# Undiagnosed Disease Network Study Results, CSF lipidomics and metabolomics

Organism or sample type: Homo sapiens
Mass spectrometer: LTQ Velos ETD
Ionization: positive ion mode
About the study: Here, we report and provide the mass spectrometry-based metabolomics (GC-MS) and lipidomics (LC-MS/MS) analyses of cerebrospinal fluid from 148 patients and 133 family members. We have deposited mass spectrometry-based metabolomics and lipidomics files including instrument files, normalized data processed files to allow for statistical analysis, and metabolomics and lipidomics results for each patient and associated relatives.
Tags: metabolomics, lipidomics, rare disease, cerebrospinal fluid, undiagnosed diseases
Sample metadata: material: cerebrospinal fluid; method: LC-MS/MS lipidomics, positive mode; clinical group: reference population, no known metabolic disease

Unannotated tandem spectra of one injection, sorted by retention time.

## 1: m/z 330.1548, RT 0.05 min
{"peak_list": [[145.1801,0.321],[168.2088,0.044],[171.0895,0.039],[181.0892,0.050],[183.9532,0.051],[186.0141,1.000],[207.0938,0.105],[220.0827,0.037],[237.1996,0.063],[240.8383,0.047],[244.8788,0.086],[248.1884,0.034],[253.1316,0.061],[255.1195,0.033],[256.2552,0.145],[258.2040,0.126],[270.0250,0.247],[270.8592,0.095],[272.1811,0.158],[273.1006,0.038],[275.9202,0.031],[285.0616,0.046],[286.1660,0.090],[288.0165,0.034],[289.0031,0.071],[293.9119,0.121],[294.9808,0.047],[312.2543,0.196],[313.1642,0.219]]}

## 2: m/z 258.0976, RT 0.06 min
{"peak_list": [[72.0067,0.044],[95.1341,0.306],[109.1393,0.144],[166.2073,0.096],[169.1324,0.031],[170.0955,0.046],[172.1052,0.040],[172.9468,0.082],[178.8112,0.059],[186.0368,0.070],[187.1670,0.055],[193.2152,0.046],[195.0211,0.063],[198.0309,0.318],[200.0114,0.682],[209.9414,0.076],[211.1842,0.052],[215.1102,0.039],[216.0368,0.123],[216.9730,0.127],[220.0519,0.327],[221.9501,0.064],[230.0192,0.094],[239.2349,0.286],[240.0819,0.865],[241.1327,0.975],[249.2350,0.220],[258.0949,1.000]]}

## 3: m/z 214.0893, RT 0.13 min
{"peak_list": [[57.9771,0.236],[80.9967,0.093],[88.9840,0.455],[122.1293,0.221],[141.1875,0.068],[142.1549,0.333],[146.1741,0.049],[154.1015,0.367],[157.0276,0.113],[158.1425,0.480],[168.1726,0.101],[172.0305,0.281],[173.0382,0.205],[179.0928,0.417],[195.1173,0.414],[196.0880,0.806],[197.0691,1.000]]}

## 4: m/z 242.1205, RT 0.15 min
{"peak_list": [[81.0162,0.413],[122.1272,0.033],[147.1329,0.045],[157.0489,0.089],[165.1722,0.081],[168.9846,0.102],[170.2090,0.094],[182.0735,1.000],[183.0988,0.108],[183.9766,0.076],[196.1859,0.226],[197.9633,0.073],[200.2396,0.129],[212.1932,0.145],[214.2136,0.116],[224.2323,0.688],[224.9486,0.413],[232.0237,0.041]]}

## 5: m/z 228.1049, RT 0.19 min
{"peak_list": [[112.0734,0.035],[136.0642,0.035],[137.1031,0.076],[152.1866,0.040],[153.1796,0.044],[164.9021,0.065],[168.1452,0.137],[170.1199,0.118],[175.2160,0.246],[186.0111,0.038],[187.0999,0.070],[192.1712,0.219],[193.1958,0.484],[200.1640,0.114],[210.1118,0.353],[211.2015,1.000]]}

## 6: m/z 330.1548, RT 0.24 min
{"peak_list": [[73.0218,0.109],[82.9737,0.032],[143.0817,0.033],[145.1275,0.365],[157.1787,0.031],[165.0601,0.034],[172.9702,0.032],[186.0262,1.000],[207.1377,0.127],[213.1163,0.053],[227.2552,0.037],[236.2287,0.039],[237.2921,0.097],[240.0284,0.033],[245.1203,0.145],[246.1094,0.050],[252.9999,0.048],[254.0613,0.053],[258.0843,0.318],[262.2193,0.070],[269.0306,0.039],[270.1340,0.286],[271.0841,0.191],[272.1561,0.178],[284.7780,0.072],[286.0953,0.048],[293.3637,0.043],[294.0539,0.113],[301.3195,0.041],[302.0910,0.035],[304.1997,0.046],[311.2654,0.173],[312.2683,0.296],[313.2467,0.142]]}

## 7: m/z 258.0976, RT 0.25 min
{"peak_list": [[83.1108,0.154],[93.0354,0.078],[120.9948,0.043],[137.1244,0.203],[171.0818,0.071],[186.0789,0.357],[197.1387,0.065],[198.0504,0.182],[199.0428,0.093],[200.1952,0.391],[201.1307,0.220],[210.8928,0.086],[215.0919,0.255],[217.0494,0.112],[217.9255,0.136],[223.1389,0.353],[239.2010,0.155],[240.0220,0.996],[241.2524,1.000]]}

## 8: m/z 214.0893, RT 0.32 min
{"peak_list": [[56.9684,0.262],[107.9851,0.039],[130.0481,0.086],[134.1702,0.060],[139.0736,0.170],[140.1837,0.122],[158.0983,0.244],[172.0543,0.317],[172.9278,0.167],[177.1835,0.145],[179.1224,0.265],[182.0403,0.065],[195.1526,0.226],[196.1427,0.614],[197.1732,1.000],[199.8569,0.059]]}

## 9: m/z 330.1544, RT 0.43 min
{"peak_list": [[73.0115,0.010],[143.1435,0.011],[145.0262,0.066],[175.9174,0.014],[186.1081,0.227],[187.0466,0.009],[207.2160,0.027],[211.0707,0.019],[213.2349,0.012],[219.1935,0.009],[237.2266,0.011],[244.9142,0.030],[252.1360,0.009],[256.2342,0.012],[258.1267,0.075],[259.0369,0.007],[267.2649,0.007],[270.0294,0.068],[270.9344,0.048],[272.0208,0.041],[272.9707,0.034],[281.8502,0.007],[290.0364,0.012],[294.1937,0.013],[311.1995,0.044],[312.2030,0.051],[313.0996,0.070],[330.1547,1.000]]}

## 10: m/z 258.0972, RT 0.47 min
{"peak_list": [[88.9758,0.050],[93.1137,0.055],[95.1024,0.047],[123.0658,0.112],[125.0856,0.033],[145.0140,0.032],[152.0944,0.054],[156.0953,0.047],[157.0655,0.271],[166.1041,0.103],[167.9525,0.066],[181.9660,0.101],[182.9739,0.082],[186.1199,0.161],[192.1966,0.068],[198.2001,0.089],[199.1685,0.089],[199.8550,0.171],[201.0829,0.136],[202.2216,0.035],[211.7568,0.056],[213.1154,0.218],[214.9624,0.135],[215.9583,0.114],[217.0909,0.114],[218.0547,0.065],[222.0421,0.031],[230.2772,0.100],[240.1211,0.686],[241.0864,1.000],[243.1867,0.059]]}

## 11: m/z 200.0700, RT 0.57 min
{"peak_list": [[101.0913,0.039],[131.1613,0.031],[140.1859,0.048],[153.9788,0.050],[159.0047,0.283],[169.9536,0.130],[182.0744,1.000],[183.0432,0.167]]}

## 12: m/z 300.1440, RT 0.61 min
{"peak_list": [[105.9752,0.185],[107.9198,0.040],[168.0421,0.336],[177.1055,0.064],[200.0557,0.092],[214.9235,0.077],[225.1319,0.098],[229.2697,0.092],[237.0419,0.126],[240.9462,0.108],[242.1202,0.485],[243.0439,0.057],[251.7831,0.055],[256.0215,0.071],[258.1867,0.257],[259.0948,0.157],[264.1656,0.043],[265.1631,0.044],[266.8352,0.097],[270.0514,0.068],[272.2365,0.043],[282.1212,0.860],[283.2375,1.000]]}

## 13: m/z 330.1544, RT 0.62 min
{"peak_list": [[145.1425,0.153],[169.1118,0.032],[186.0303,1.000],[207.1748,0.123],[213.2325,0.046],[214.2209,0.039],[227.2124,0.030],[244.9217,0.055],[254.0903,0.042],[255.2712,0.075],[258.2195,0.140],[262.2962,0.038],[269.9905,0.315],[270.8795,0.101],[272.0725,0.101],[272.8302,0.046],[284.0809,0.063],[286.1669,0.070],[288.8320,0.051],[294.0711,0.275],[300.0031,0.036],[312.3275,0.170],[313.1734,0.210]]}

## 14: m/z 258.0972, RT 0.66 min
{"peak_list": [[58.0753,0.050],[88.0808,0.184],[104.1076,0.066],[108.0977,0.032],[123.1077,0.068],[169.1006,0.046],[171.9964,0.117],[179.1028,0.086],[185.2145,0.050],[186.0945,0.135],[190.8716,0.031],[196.9964,0.073],[197.9577,0.251],[199.0223,0.161],[200.0573,0.051],[200.9985,0.218],[217.9117,0.055],[223.0225,0.057],[230.1434,0.037],[239.2606,0.167],[240.1206,0.456],[241.0275,1.000]]}

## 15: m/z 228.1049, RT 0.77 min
{"peak_list": [[95.0598,0.035],[113.1186,0.046],[115.0482,0.099],[148.0216,0.059],[155.1211,0.075],[168.1160,0.207],[182.0895,0.051],[186.0982,0.174],[186.8860,0.045],[192.1559,0.134],[196.1197,0.039],[200.2058,0.048],[209.1979,0.101],[210.1841,0.402],[211.2561,1.000]]}

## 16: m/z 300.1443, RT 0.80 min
{"peak_list": [[81.0690,0.136],[105.1411,0.092],[106.0899,0.065],[112.0443,0.045],[157.0690,0.066],[166.9844,0.111],[167.9840,0.129],[210.0344,0.142],[211.0694,0.103],[212.1217,0.044],[214.9522,0.197],[225.2446,0.119],[240.1584,0.091],[241.1998,0.108],[241.9885,0.091],[242.9637,0.127],[243.9554,0.043],[254.2870,0.204],[256.8274,0.100],[258.0667,0.150],[259.0306,0.076],[263.9297,0.211],[265.1304,0.187],[271.1458,0.090],[282.2003,1.000],[283.2393,0.993]]}

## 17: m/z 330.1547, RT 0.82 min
{"peak_list": [[83.1173,0.034],[109.0847,0.050],[143.1564,0.049],[145.1730,0.373],[175.1847,0.047],[183.1837,0.033],[186.0593,1.000],[187.0479,0.109],[207.1309,0.105],[210.1607,0.054],[213.0105,0.068],[238.2426,0.203],[241.9862,0.068],[244.7695,0.198],[248.8201,0.059],[252.9276,0.033],[253.9250,0.088],[255.2724,0.122],[258.1039,0.274],[268.1503,0.082],[269.2567,0.041],[270.0328,0.220],[270.9040,0.188],[271.9401,0.093],[272.8435,0.094],[285.0669,0.046],[286.0737,0.064],[291.9261,0.044],[293.9492,0.183],[294.7974,0.060],[299.0226,0.033],[300.1562,0.032],[309.9379,0.059],[311.3617,0.152],[312.2516,0.370],[313.1660,0.159]]}

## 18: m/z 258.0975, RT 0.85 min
{"peak_list": [[80.9916,0.230],[97.0854,0.069],[113.1361,0.123],[126.0840,0.058],[142.1220,0.301],[147.1711,0.059],[155.1849,0.090],[156.1776,0.035],[165.1563,0.036],[171.9342,0.053],[172.8890,0.066],[184.1994,0.100],[186.1354,0.623],[200.0036,0.478],[201.2525,0.185],[216.1402,0.166],[216.9581,0.307],[220.1336,0.089],[230.1113,0.115],[231.1629,0.059],[235.1051,0.124],[239.2103,0.063],[240.1990,1.000],[241.1453,0.965],[242.1345,0.061],[244.1096,0.087]]}

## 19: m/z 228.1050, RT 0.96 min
{"peak_list": [[97.0930,0.032],[107.0321,0.047],[115.0123,0.064],[124.1037,0.050],[135.1644,0.030],[151.1627,0.166],[153.0085,0.046],[154.1502,0.037],[164.1221,0.043],[168.1564,0.748],[168.8586,0.117],[170.1359,0.130],[171.0167,0.112],[172.1518,0.136],[193.1255,0.716],[194.0905,0.055],[210.1963,0.417],[211.2085,1.000]]}

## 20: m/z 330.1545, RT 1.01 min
{"peak_list": [[73.0816,0.151],[119.0089,0.033],[130.9574,0.094],[145.1232,0.264],[149.1754,0.035],[171.2130,0.046],[186.1168,1.000],[187.0998,0.063],[207.1729,0.193],[211.2336,0.072],[213.1160,0.065],[238.1918,0.046],[240.2462,0.043],[242.1227,0.039],[245.0822,0.130],[248.0900,0.061],[253.1272,0.059],[254.1246,0.099],[255.2308,0.133],[256.2329,0.052],[257.9424,0.332],[267.1349,0.097],[268.2951,0.035],[270.0846,0.204],[270.9380,0.140],[272.2393,0.079],[282.2073,0.046],[286.1723,0.038],[287.1684,0.035],[288.0023,0.092],[288.8849,0.185],[292.9391,0.058],[294.0159,0.252],[295.0471,0.068],[303.0374,0.040],[313.2619,0.357]]}

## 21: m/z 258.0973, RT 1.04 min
{"peak_list": [[100.1325,0.179],[123.1112,0.037],[146.9829,0.073],[156.1197,0.036],[157.1851,0.144],[168.0178,0.068],[182.1251,0.135],[185.2000,0.174],[186.0859,0.317],[189.9377,0.124],[198.1274,0.373],[198.9390,0.083],[200.1487,0.575],[201.1135,0.209],[205.2440,0.169],[212.1263,0.130],[215.2489,0.143],[216.2252,0.076],[217.0412,0.451],[217.8473,0.218],[219.0104,0.103],[220.1867,0.347],[221.0074,0.077],[223.2185,0.222],[230.1753,0.116],[240.1037,0.944],[241.2370,1.000],[249.9968,0.048]]}

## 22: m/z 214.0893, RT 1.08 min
{"peak_list": [[81.0473,0.128],[88.0530,0.403],[97.0489,0.119],[99.0204,0.390],[122.0895,0.570],[125.0814,0.078],[156.9679,0.188],[157.9265,0.925],[165.9366,0.219],[168.2044,0.438],[169.9237,0.282],[170.9449,0.142],[172.1539,0.611],[186.1074,0.296],[196.1126,1.000],[199.1130,0.343]]}

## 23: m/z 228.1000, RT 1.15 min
{"peak_list": [[112.0792,0.049],[115.1067,0.081],[134.9353,0.199],[136.1612,0.055],[152.1701,0.118],[164.1374,0.115],[168.1086,0.196],[169.1098,0.270],[170.1741,0.065],[173.0133,0.060],[175.2177,0.538],[187.2058,0.198],[189.8545,0.127],[210.1918,0.287],[211.1689,1.000]]}

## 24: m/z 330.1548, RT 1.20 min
{"peak_list": [[127.0459,0.048],[136.9313,0.042],[145.1816,0.426],[155.1457,0.082],[171.0368,0.085],[185.1544,0.079],[186.0628,1.000],[187.0312,0.056],[189.1899,0.050],[195.0794,0.043],[207.1909,0.208],[209.1612,0.037],[210.9573,0.045],[215.1622,0.032],[221.8708,0.045],[223.1028,0.048],[238.3022,0.148],[243.7910,0.047],[245.0409,0.155],[256.2010,0.233],[258.1785,0.185],[268.2746,0.165],[270.2411,0.264],[271.3219,0.235],[271.9967,0.119],[272.9911,0.091],[286.1383,0.040],[288.7737,0.079],[289.9183,0.060],[293.0971,0.041],[294.0643,0.139],[312.1883,0.406],[313.1815,0.261]]}

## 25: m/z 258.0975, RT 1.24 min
{"peak_list": [[106.1355,0.041],[121.0062,0.165],[126.8933,0.030],[131.0953,0.037],[136.1115,0.031],[155.1126,0.031],[156.9134,0.076],[170.1128,0.118],[178.0095,0.126],[183.0447,0.038],[184.2252,0.108],[186.1120,0.219],[198.0556,0.160],[199.0131,0.289],[200.1805,0.251],[201.1656,0.180],[212.0616,0.429],[213.2508,0.101],[216.8872,0.490],[226.1078,0.176],[230.0302,0.035],[234.9661,0.059],[240.1408,1.000],[241.1424,0.629]]}

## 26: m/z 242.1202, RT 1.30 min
{"peak_list": [[81.0861,0.116],[88.0406,0.031],[116.0843,0.044],[144.0683,0.044],[157.0777,0.079],[170.0721,0.038],[180.1222,0.142],[182.1485,0.737],[183.0820,0.300],[184.2322,0.062],[185.0457,0.055],[196.0073,0.152],[197.0904,0.082],[198.0074,0.250],[199.0911,0.030],[200.0060,0.117],[204.1290,0.115],[206.9972,0.057],[224.1357,1.000],[225.2874,0.156]]}

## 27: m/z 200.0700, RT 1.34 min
{"peak_list": [[139.9981,0.167],[141.0748,0.031],[153.1619,0.094],[159.0793,0.301],[160.1223,0.033],[182.0774,1.000],[183.2232,0.116]]}

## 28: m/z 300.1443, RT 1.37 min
{"peak_list": [[108.1058,0.043],[123.0807,0.056],[168.0742,0.129],[199.1878,0.049],[210.2596,0.045],[215.0061,0.113],[223.1853,0.076],[225.1635,0.084],[227.1449,0.069],[228.1129,0.100],[229.1819,0.045],[232.1259,0.040],[238.7775,0.088],[240.1634,0.111],[240.9749,0.196],[242.2198,0.107],[243.1944,0.123],[244.1933,0.046],[255.1136,0.068],[256.0190,0.048],[258.0508,0.104],[260.2487,0.051],[265.2312,0.098],[266.1392,0.040],[268.0975,0.079],[282.0837,0.525],[283.2286,1.000]]}

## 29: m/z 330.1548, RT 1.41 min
{"peak_list": [[73.0222,0.114],[124.1287,0.054],[147.1144,0.047],[149.0925,0.039],[153.1813,0.052],[161.0159,0.067],[165.0300,0.044],[173.1707,0.053],[180.2065,0.044],[185.9935,1.000],[187.1276,0.049],[198.0501,0.040],[207.2414,0.260],[213.8076,0.052],[229.2827,0.053],[231.1085,0.038],[237.1608,0.050],[238.8416,0.086],[240.1994,0.074],[246.0897,0.056],[252.0962,0.056],[254.0222,0.043],[256.1123,0.133],[258.2115,0.083],[270.2849,0.233],[271.1004,0.167],[284.9406,0.068],[286.0301,0.072],[288.0117,0.130],[288.8320,0.059],[293.9802,0.051],[300.1784,0.039],[307.0226,0.038],[311.3118,0.185],[312.2454,0.386],[313.2180,0.104]]}

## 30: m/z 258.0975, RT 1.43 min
{"peak_list": [[83.0663,0.130],[88.0832,0.219],[109.0899,0.037],[111.0239,0.031],[114.0807,0.039],[119.0352,0.095],[140.0427,0.088],[172.1529,0.063],[173.0999,0.036],[196.1074,0.164],[199.1582,0.111],[200.1178,0.342],[202.2346,0.113],[209.8217,0.218],[214.8987,0.206],[215.9509,0.189],[216.9296,0.620],[219.7963,0.068],[228.2165,0.144],[229.9287,0.079],[235.0742,0.122],[239.2755,0.129],[240.1506,1.000],[241.1297,0.903]]}

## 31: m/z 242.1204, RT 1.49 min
{"peak_list": [[107.0617,0.110],[112.1054,0.095],[139.0666,0.129],[152.1386,0.057],[165.0814,0.200],[172.0092,0.093],[173.1296,0.055],[182.1912,0.548],[183.2117,0.391],[184.1457,0.065],[196.1800,0.050],[198.1556,0.104],[200.0699,0.066],[200.9850,0.118],[210.1899,0.122],[212.1932,0.201],[224.2547,1.000],[225.1709,0.979]]}

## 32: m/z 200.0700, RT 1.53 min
{"peak_list": [[103.1168,0.181],[116.0590,0.083],[139.1288,0.051],[140.0561,0.242],[154.1976,0.079],[158.1519,0.266],[159.0575,0.111],[181.0862,0.051],[182.0454,1.000],[183.1267,0.090]]}

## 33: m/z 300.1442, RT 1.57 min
{"peak_list": [[80.9860,0.041],[105.9656,0.043],[142.0831,0.073],[164.8813,0.065],[166.1005,0.046],[169.0587,0.041],[170.1449,0.069],[180.9259,0.069],[200.0262,0.062],[210.9580,0.081],[226.1878,0.142],[240.0991,0.143],[241.0805,0.280],[242.1010,0.118],[243.0181,0.121],[245.7772,0.049],[253.9303,0.111],[256.0067,0.068],[258.0605,0.040],[264.2255,0.053],[271.9158,0.061],[272.9186,0.161],[282.2805,0.720],[283.2071,1.000]]}

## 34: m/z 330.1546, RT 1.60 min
{"peak_list": [[73.0022,0.085],[145.0961,0.343],[168.0012,0.039],[180.9693,0.067],[186.0533,1.000],[189.0242,0.059],[193.1264,0.062],[196.1909,0.051],[206.2524,0.073],[207.1092,0.164],[212.1789,0.060],[237.2792,0.048],[238.2231,0.244],[244.9468,0.037],[247.1976,0.042],[255.2402,0.108],[256.1740,0.141],[258.1913,0.218],[259.0742,0.039],[262.1972,0.066],[268.2177,0.156],[270.1221,0.421],[270.9512,0.158],[272.0115,0.408],[273.2664,0.040],[286.0866,0.057],[287.0238,0.079],[288.9443,0.092],[294.0867,0.142],[301.0965,0.039],[302.0470,0.055],[307.2328,0.066],[311.2966,0.218],[312.1552,0.274],[313.1811,0.342],[324.1892,0.043]]}

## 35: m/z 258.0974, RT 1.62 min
{"peak_list": [[138.1107,0.082],[155.1787,0.035],[168.0103,0.087],[172.9412,0.087],[184.1848,0.068],[186.1014,0.305],[197.1013,0.151],[198.0887,0.483],[199.0868,0.361],[200.0238,0.113],[201.1089,0.266],[217.0790,0.164],[219.9131,0.374],[223.0491,0.092],[228.1961,0.122],[235.0912,0.051],[237.9160,0.047],[239.1053,0.066],[240.0922,0.725],[241.1958,0.938],[258.0986,1.000]]}

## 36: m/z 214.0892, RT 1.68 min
{"peak_list": [[69.1003,0.085],[71.9133,0.135],[81.0821,0.051],[142.1248,0.213],[157.0905,0.130],[158.1354,0.279],[171.0186,0.118],[171.9502,0.145],[172.8821,0.109],[179.1352,0.195],[186.0899,0.216],[196.2510,1.000],[197.1649,0.462]]}

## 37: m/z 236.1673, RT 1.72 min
{"peak_list": [[104.0486,1.000],[159.0553,0.073],[171.1613,0.119],[218.1364,0.206]]}

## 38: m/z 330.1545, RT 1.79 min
{"peak_list": [[124.0787,0.015],[129.9974,0.010],[135.0748,0.008],[144.0678,0.007],[162.9966,0.007],[165.0384,0.007],[186.0745,0.233],[207.1169,0.049],[211.1830,0.007],[213.1389,0.008],[237.2918,0.015],[245.0753,0.015],[248.0996,0.011],[251.0847,0.028],[253.8652,0.013],[255.0964,0.014],[256.2684,0.034],[258.0082,0.066],[267.3345,0.013],[270.0508,0.045],[270.9702,0.053],[272.0525,0.037],[274.2569,0.014],[283.2434,0.007],[288.7862,0.013],[292.9004,0.012],[294.0493,0.037],[295.1686,0.010],[297.8776,0.008],[300.0811,0.007],[307.0855,0.010],[312.0920,0.127],[313.1545,0.088],[330.1577,1.000]]}

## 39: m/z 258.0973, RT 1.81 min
{"peak_list": [[70.0064,0.064],[81.0088,0.059],[95.1034,0.058],[97.0781,0.036],[106.0549,0.109],[125.0669,0.090],[129.9680,0.056],[168.1964,0.141],[168.8017,0.075],[174.9792,0.069],[179.1544,0.034],[189.9399,0.106],[197.0583,0.091],[198.1281,0.170],[199.0245,0.110],[199.9520,0.214],[212.2452,0.260],[214.1320,0.433],[215.1704,0.109],[216.0641,0.196],[217.2625,0.104],[218.0863,0.066],[220.1585,0.149],[223.1882,0.078],[226.2744,0.098],[229.1570,0.095],[232.8997,0.080],[235.1941,0.052],[240.0650,1.000],[241.2002,0.993],[255.8649,0.107]]}

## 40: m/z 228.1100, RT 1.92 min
{"peak_list": [[54.9320,0.057],[127.1405,0.056],[127.9560,0.153],[129.0706,0.149],[132.9648,0.034],[144.1729,0.062],[146.9871,0.036],[155.1193,0.034],[157.0728,0.033],[164.1884,0.072],[165.0363,0.086],[175.1634,0.238],[183.1871,0.167],[184.0779,0.075],[191.1905,0.136],[193.2048,0.690],[196.0842,0.177],[196.8631,0.046],[210.1924,0.317],[211.1956,1.000]]}
